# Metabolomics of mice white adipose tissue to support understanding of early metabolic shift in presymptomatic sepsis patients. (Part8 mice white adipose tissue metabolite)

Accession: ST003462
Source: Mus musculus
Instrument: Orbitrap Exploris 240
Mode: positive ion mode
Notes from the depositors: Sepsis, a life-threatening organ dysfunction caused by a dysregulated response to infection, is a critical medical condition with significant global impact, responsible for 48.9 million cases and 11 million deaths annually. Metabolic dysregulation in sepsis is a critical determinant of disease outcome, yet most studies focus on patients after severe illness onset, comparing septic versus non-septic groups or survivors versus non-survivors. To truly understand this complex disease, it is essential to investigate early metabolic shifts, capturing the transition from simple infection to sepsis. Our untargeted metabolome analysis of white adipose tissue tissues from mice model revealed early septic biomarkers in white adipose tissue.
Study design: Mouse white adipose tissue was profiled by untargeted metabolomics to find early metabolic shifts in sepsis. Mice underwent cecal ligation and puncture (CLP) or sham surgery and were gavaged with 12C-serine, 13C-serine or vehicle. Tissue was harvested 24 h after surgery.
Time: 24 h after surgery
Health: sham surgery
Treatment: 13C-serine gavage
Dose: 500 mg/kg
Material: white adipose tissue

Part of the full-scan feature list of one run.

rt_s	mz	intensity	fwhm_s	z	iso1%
472	304.894	3.9e5	88	-	-
472	247.132	3.1e5	7	-	-
472	211.133	1.6e5	26	-	-
472	172.153	1.4e5	59	-	-
473	348.990	5.6e5	3	-	-
473	350.987	5.6e5	3	-	-
473	254.994	5.6e5	3	-	-
473	98.984	5.2e5	3	-	-
473	176.989	4.6e5	3	-	-
473	485.811	1.9e5	57	-	-
474	392.228	5.2e5	3	-	-
474	196.170	2.0e5	71	-	-
474	116.107	1.8e5	59	-	-
474	99.080	1.4e5	10	-	-
474	115.075	1.3e5	53	-	-
474	244.206	3.8e5	3	-	-
474	87.077	2.2e5	22	-	-
474	236.072	1.4e5	6	-	-
474	90.091	1.4e5	55	-	-
474	226.141	1.3e5	3	-	-
474	115.039	1.2e5	20	-	-
475	308.186	3.8e5	3	-	-
475	253.143	2.1e5	6	-	-
475	207.174	1.7e5	13	-	-
475	121.101	1.5e5	7	-	-
475	282.883	1.2e5	18	-	-
476	197.154	3.4e5	15	-	-
476	210.185	2.7e5	3	-	-
476	183.174	1.8e5	34	-	-
476	179.143	1.7e5	14	-	-
476	168.919	1.3e5	56	-	-
476	248.128	1.3e5	3	-	-
476	88.112	1.1e5	51	-	-
476	125.096	9.9e4	6	-	-
476	242.211	5.7e5	3	-	-
476	266.139	4.4e5	3	-	-
477	264.873	2.6e5	60	-	-
477	169.086	1.5e5	58	-	-
477	181.159	1.5e5	17	-	-
477	313.957	1.3e5	6	-	-
477	141.091	1.2e5	51	-	-
478	263.164	3.1e5	6	-	-
478	283.190	1.7e5	3	-	-
478	324.275	1.1e5	7	-	-
478	120.102	1.1e5	4	-	-
478	97.101	5.3e5	3	-	-
478	396.274	3.5e5	3	-	-
478	311.185	2.1e5	3	-	-
478	163.075	1.7e5	5	-	-
478	203.107	1.6e5	3	-	-
478	161.132	1.2e5	5	-	-
478	255.195	1.1e5	7	-	-
478	241.180	1.1e5	5	-	-
478	332.860	9.5e4	6	-	-
479	309.204	5.1e5	4	-	-
479	135.080	4.5e5	3	-	-
479	179.107	3.3e5	4	-	-
479	205.159	3.2e5	5	-	-
479	277.179	3.2e5	5	-	-
479	255.136	2.0e5	3	-	-
479	221.117	1.7e5	5	-	-
479	91.054	1.3e5	4	-	-
479	71.086	1.3e5	51	-	-
479	176.972	1.2e5	53	-	-
479	84.081	1.1e5	5	-	-
480	427.317	4.0e5	4	-	-
480	187.148	3.5e5	3	-	-
480	449.298	1.5e5	3	-	-
480	522.326	1.0e5	5	-	-
480	376.297	5.4e5	20	-	-
480	213.149	3.7e5	7	-	-
480	223.169	3.0e5	14	-	-
480	277.201	2.2e5	3	-	-
480	269.174	2.2e5	16	-	-
480	227.128	1.4e5	10	-	-
480	283.175	1.1e5	52	-	-
481	267.195	3.2e5	10	-	-
481	285.206	2.9e5	5	-	-
481	534.291	2.9e5	3	-	-
481	307.188	2.5e5	4	-	-
481	339.214	2.4e5	3	-	-
481	213.185	2.3e5	15	-	-
481	241.143	2.1e5	4	-	-
481	194.115	2.0e5	59	-	-
482	318.281	5.0e5	3	-	-
482	490.265	4.0e5	3	-	-
482	355.246	2.8e5	3	-	-
482	297.242	2.6e5	5	-	-
482	279.232	2.0e5	5	-	-
482	281.211	1.3e5	4	-	-
482	425.363	9.5e4	7	-	-
482	198.185	5.4e5	3	-	-
482	369.384	4.0e5	9	-	-
482	500.379	1.8e5	3	-	-
482	287.233	1.8e5	3	-	-
482	521.657	1.3e5	6	-	-
482	128.071	1.1e5	49	-	-
482	128.107	9.7e4	6	-	-
483	397.273	1.2e5	11	-	-
484	359.316	5.1e5	12	-	-
484	382.300	2.5e5	14	-	-
484	301.141	1.2e5	49	-	-
484	384.274	3.3e5	6	-	-
484	210.185	2.9e5	3	-	-
484	701.062	1.9e5	3	-	-
484	685.436	1.5e5	51	-	-
484	233.175	1.2e5	3	-	-
484	258.206	1.2e5	3	-	-
484	177.164	1.2e5	7	-	-
484	175.090	1.0e5	14	-	-
485	460.270	4.3e5	3	-	-
485	173.154	4.0e5	4	-	-
485	184.170	3.8e5	4	-	-
485	281.138	3.8e5	3	-	-
485	319.175	3.5e5	3	-	-
485	488.301	3.0e5	3	-	-
485	251.173	2.9e5	3	-	-
485	548.322	2.6e5	3	-	-
485	271.188	2.5e5	5	-	-
485	441.208	1.9e5	3	-	-
485	217.106	1.9e5	31	-	-
485	117.091	1.9e5	22	-	-
485	228.232	1.3e5	46	-	-
485	127.112	1.2e5	12	-	-
485	247.227	1.1e5	43	-	-
485	364.834	1.0e5	7	-	-
485	248.900	9.9e4	4	-	-
486	620.364	3.3e5	3	-	-
486	236.165	2.7e5	3	-	-
486	115.112	2.3e5	3	-	-
486	215.164	1.6e5	6	-	-
486	254.211	4.0e5	3	-	-
486	341.305	2.9e5	12	-	-
486	758.569	2.6e5	59	-	-
486	258.279	2.4e5	3	-	-
486	225.091	2.2e5	3	-	-
486	225.185	1.6e5	55	-	-
486	322.952	9.5e4	17	-	-
486	265.179	8.7e4	6	-	-
487	217.122	5.5e5	3	-	-
487	214.253	4.7e5	4	-	-
487	283.188	2.3e5	3	-	-
487	179.107	1.2e5	16	-	-
487	476.307	9.7e4	12	-	-
487	235.133	9.2e4	4	-	-
488	175.148	1.8e5	5	-	-
488	127.956	1.4e5	58	-	-
488	229.199	1.2e5	3	-	-
488	190.077	1.0e5	14	-	-
488	267.157	1.0e5	8	-	-
488	548.504	9.6e4	4	-	-
488	253.180	4.4e5	6	-	-
488	143.070	3.9e5	3	-	-
488	377.300	3.3e5	4	-	-
488	111.044	3.0e5	3	-	-
488	331.217	2.9e5	3	-	-
488	149.132	2.6e5	4	-	-
488	226.216	2.0e5	3	-	-
488	116.071	1.5e5	45	-	-
488	153.091	1.3e5	55	-	-
488	183.078	1.2e5	51	-	-
489	135.117	4.1e5	3	-	-
489	177.127	3.8e5	4	-	-
489	706.328	3.5e5	4	-	-
489	200.237	3.3e5	3	-	-
489	253.141	2.8e5	5	-	-
489	219.174	2.7e5	5	-	-
489	425.363	1.2e5	13	-	-
489	197.190	1.2e5	9	-	-
489	99.080	8.5e4	9	-	-
489	281.174	8.0e4	4	-	-
489	310.235	5.4e5	3	-	-
489	294.206	4.0e5	3	-	-
489	149.096	3.9e5	3	-	-
489	153.127	3.0e5	4	-	-
489	149.060	2.9e5	3	-	-
489	243.243	2.7e5	3	-	-
489	239.200	2.4e5	5	-	-
489	272.258	1.4e5	4	-	-
489	102.128	1.3e5	26	-	-
489	179.143	1.1e5	7	-	-
489	551.339	1.1e5	4	-	-
489	195.101	9.7e4	11	-	-
489	195.174	8.5e4	5	-	-
490	167.091	2.3e5	60	-	-
490	217.068	9.6e4	11	-	-
490	167.143	9.4e4	7	-	-
490	139.075	9.0e4	7	-	-
491	387.193	4.1e5	3	-	-
491	182.009	2.1e5	3	-	-
491	233.190	1.2e5	3	-	-
491	125.096	1.0e5	43	-	-
491	295.226	9.7e4	10	-	-
491	193.195	8.0e4	3	-	-
492	759.573	2.2e5	13	-	-
492	123.092	1.2e5	43	-	-
493	223.075	3.6e5	4	-	-
493	252.172	3.0e5	3	-	-
493	356.186	2.8e5	5	-	-
493	98.096	1.2e5	36	-	-
493	115.038	1.0e5	3	-	-
493	311.128	5.7e5	3	-	-
493	344.243	2.7e5	3	-	-
493	327.217	2.3e5	3	-	-
493	363.099	1.8e5	4	-	-
493	783.574	1.6e5	14	-	-
493	358.222	1.6e5	3	-	-
494	230.248	4.6e5	4	-	-
494	129.127	3.3e5	3	-	-
494	217.162	2.6e5	9	-	-
494	245.100	1.7e5	57	-	-
494	84.081	9.6e4	13	-	-
495	163.039	4.6e5	5	-	-
495	251.128	4.4e5	3	-	-
495	203.143	3.0e5	3	-	-
495	197.117	1.2e5	7	-	-
495	364.834	8.5e4	10	-	-
495	263.081	4.9e5	4	-	-
495	280.162	9.9e4	7	-	-
496	99.008	3.0e5	3	-	-
496	342.170	2.7e5	3	-	-
496	343.209	2.4e5	3	-	-
496	173.078	2.1e5	44	-	-
496	256.263	2.0e5	58	-	-
496	118.979	2.0e5	59	-	-
496	233.060	1.4e5	3	-	-
496	288.922	1.3e5	8	-	-
496	251.107	1.0e5	3	-	-
496	372.892	1.0e5	9	-	-
496	128.107	9.9e4	40	-	-
497	224.063	5.7e5	3	-	-
497	430.888	5.6e5	3	-	-
497	432.885	4.8e5	3	-	-
497	337.075	4.7e5	3	-	-
497	299.062	4.7e5	3	-	-
497	332.120	4.6e5	3	-	-
497	298.082	4.4e5	3	-	-
497	225.060	4.0e5	3	-	-
497	428.891	3.4e5	3	-	-
497	312.326	3.0e5	67	-	-
497	454.867	2.4e5	3	-	-
497	243.195	2.4e5	6	-	-
497	452.870	2.4e5	3	-	-
497	299.078	2.3e5	3	-	-
497	192.183	1.8e5	7	-	-
497	313.957	1.3e5	44	-	-
497	97.065	1.3e5	49	-	-
497	263.889	1.3e5	51	-	-
497	115.039	1.2e5	5	-	-
497	291.253	1.1e5	20	-	-
497	72.044	9.5e4	13	-	-
497	744.453	5.5e5	3	-	-
497	425.270	4.9e5	3	-	-
497	788.480	4.0e5	3	-	-
497	832.504	3.4e5	4	-	-
497	290.209	2.2e5	5	-	-
497	134.959	8.4e4	4	-	-
498	700.427	5.3e5	3	-	-
498	656.401	4.1e5	4	-	-
498	251.200	2.9e5	56	-	-
498	391.284	2.5e5	61	-	-
498	285.242	1.1e5	36	-	-
498	99.044	9.0e4	6	-	-
498	200.128	8.9e4	13	-	-
499	689.427	5.1e5	4	2	75
499	337.271	3.7e5	12	-	-
499	711.441	2.8e5	4	2	78
499	304.191	1.9e5	3	-	-
499	733.454	1.6e5	7	-	-
499	315.289	1.0e5	10	-	-
499	257.247	8.2e4	7	-	-
499	185.154	4.0e5	4	-	-
499	167.143	3.4e5	4	-	-
499	567.364	2.9e5	3	-	-
499	279.195	2.6e5	3	-	-
500	267.157	1.9e5	3	-	-
501	135.117	5.7e5	4	-	-
501	153.127	4.8e5	4	-	-
501	121.101	2.1e5	10	-	-
501	151.148	1.9e5	7	-	-
501	107.085	1.9e5	11	-	-
501	244.227	1.5e5	7	-	-
501	265.157	1.4e5	3	-	-
501	93.070	9.3e4	6	-	-
501	111.080	9.0e4	9	-	-
501	682.290	5.5e5	60	-	-
501	315.157	3.1e5	3	-	-
501	237.185	2.9e5	9	-	-
501	964.583	2.5e5	3	-	-
501	460.781	2.5e5	12	-	-
501	478.317	1.6e5	3	-	-
501	313.237	1.3e5	6	-	-
501	476.306	1.1e5	28	-	-
502	221.117	5.4e5	5	-	-
502	920.557	4.8e5	3	1	51
502	272.258	4.0e5	3	-	-
502	277.180	2.6e5	5	-	-
502	307.248	2.6e5	5	-	-
502	698.264	2.4e5	57	-	-
502	295.226	1.2e5	19	-	-
502	227.128	1.1e5	40	-	-
502	158.096	1.1e5	9	-	-
502	119.086	8.1e4	10	-	-
503	269.172	5.0e5	3	-	-
503	211.169	4.8e5	9	-	-
503	101.023	4.8e5	3	-	-
503	119.034	4.5e5	3	-	-
503	392.243	2.6e5	3	-	-
503	416.756	2.1e5	3	-	-
503	115.039	2.0e5	5	-	-
503	157.086	2.0e5	3	-	-
503	450.825	1.7e5	57	-	-
503	333.300	1.3e5	56	-	-
503	332.860	1.2e5	20	-	-
503	512.795	1.1e5	11	-	-
503	203.081	1.1e5	28	-	-
503	190.077	1.0e5	23	-	-
503	193.122	8.2e4	20	-	-
503	436.269	4.3e5	3	-	-
503	230.183	8.5e4	8	-	-
504	217.068	1.0e5	24	-	-
504	129.052	9.3e4	22	-	-
504	427.267	8.9e4	25	-	-
505	367.257	4.3e5	3	-	-
505	725.521	1.3e5	14	2	91
505	221.190	9.0e4	5	-	-
505	600.698	8.3e4	15	-	-
505	265.216	8.2e4	7	-	-
505	304.248	1.9e5	59	-	-
505	133.086	1.5e5	57	-	-
505	233.154	1.4e5	4	-	-
505	72.044	9.0e4	23	-	-
505	237.148	7.5e4	5	-	-
506	297.204	5.5e5	61	-	-
506	296.222	3.4e5	3	-	-
506	330.227	3.3e5	3	-	-
506	86.060	2.4e5	4	-	-
506	121.065	1.6e5	4	-	-
506	216.196	1.5e5	3	-	-
506	104.071	1.1e5	3	-	-
506	415.211	1.1e5	7	-	-
506	167.070	7.7e4	5	-	-
506	241.180	6.8e4	4	-	-
507	183.102	5.3e5	5	-	-
507	256.191	4.7e5	3	-	-
507	135.080	3.4e5	5	-	-
507	165.091	3.1e5	4	-	-
507	193.159	9.2e4	22	-	-
507	295.190	9.0e4	3	-	-
507	137.096	7.8e4	20	-	-
507	368.301	3.9e5	4	-	-
507	198.185	3.3e5	3	-	-
507	265.180	2.1e5	4	-	-
507	315.157	1.9e5	3	-	-
507	289.180	1.1e5	6	-	-
507	211.206	1.1e5	17	-	-
507	372.893	1.1e5	24	-	-
507	282.279	8.2e4	21	-	-
508	248.900	1.1e5	37	-	-
508	99.044	9.8e4	16	-	-
508	246.862	8.4e4	20	-	-
508	199.126	7.4e4	16	-	-
509	165.055	4.4e5	3	-	-
509	197.081	2.7e5	3	-	-
509	307.248	2.6e5	3	-	-
509	289.194	2.4e5	3	-	-
509	130.159	2.3e5	81	-	-
509	450.771	2.3e5	7	2	46
509	372.244	2.0e5	60	-	-
509	87.077	1.9e5	11	-	-
509	163.148	1.2e5	3	-	-
509	179.107	1.1e5	22	-	-
509	139.112	9.0e4	22	-	-
509	163.112	8.0e4	6	-	-
509	200.128	7.8e4	13	-	-
509	253.143	3.3e5	4	-	-
509	521.327	8.5e4	7	-	-
509	144.983	5.9e4	5	-	-
510	365.278	5.8e5	3	-	-
510	240.232	3.1e5	3	-	-
510	293.174	1.5e5	5	-	-
511	186.185	3.9e5	4	-	-
511	279.195	1.4e5	4	-	-
511	144.065	7.5e4	15	-	-
511	283.226	6.8e4	5	-	-
511	98.079	6.7e4	9	-	-
511	282.204	6.5e4	9	-	-
511	263.222	4.8e5	4	-	-
511	294.206	4.8e5	3	-	-
511	315.135	3.4e5	3	-	-
511	103.075	1.1e5	8	-	-
511	207.159	7.7e4	13	-	-
511	125.032	6.9e4	6	-	-
512	320.243	3.3e5	7	-	-
512	335.219	1.2e5	5	-	-
512	215.164	1.2e5	9	-	-
512	163.075	8.5e4	11	-	-
512	150.027	7.8e4	9	-	-
513	230.211	3.7e5	4	-	-
513	367.245	1.7e5	4	-	-
